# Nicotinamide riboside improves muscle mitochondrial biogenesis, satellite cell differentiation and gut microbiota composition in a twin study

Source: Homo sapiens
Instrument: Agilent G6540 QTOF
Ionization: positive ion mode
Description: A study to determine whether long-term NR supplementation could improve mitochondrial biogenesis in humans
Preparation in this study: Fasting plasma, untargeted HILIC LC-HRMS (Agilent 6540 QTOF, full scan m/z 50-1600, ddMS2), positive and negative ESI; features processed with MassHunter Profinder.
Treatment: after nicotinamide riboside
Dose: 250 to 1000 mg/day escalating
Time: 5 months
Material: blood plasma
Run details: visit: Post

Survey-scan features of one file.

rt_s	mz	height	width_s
73	234.221	6.7e2	13
73	582.295	6.5e2	2
73	515.412	6.0e2	12
73	122.055	5.1e2	12
73	454.372	4.1e2	5
73	1067.701	1.9e3	3
73	562.326	1.7e3	4
73	613.255	1.1e3	3
73	150.127	5.9e2	14
73	618.477	5.2e2	4
73	243.205	4.8e2	12
73	358.093	4.7e2	4
73	346.134	4.2e2	9
73	542.427	4.2e2	11
74	1003.708	1.8e3	3
74	614.262	8.0e2	4
74	142.097	5.9e2	13
74	580.433	5.5e2	4
75	560.310	2.0e3	4
75	594.485	1.7e3	5
75	1001.693	1.6e3	3
75	227.176	1.5e3	12
75	595.348	9.0e2	5
75	282.278	8.3e2	3
75	621.272	6.9e2	4
75	243.134	6.8e2	12
75	251.156	5.2e2	9
75	396.357	5.2e2	16
75	289.294	5.0e2	18
75	721.577	4.9e2	5
75	645.491	4.6e2	5
75	429.340	4.5e2	5
75	196.146	4.4e2	8
75	229.198	4.4e2	7
75	155.118	4.0e2	6
75	581.436	4.0e2	2
75	258.170	1.6e3	3
75	719.569	1.2e3	7
75	592.320	9.6e2	4
75	585.375	6.2e2	2
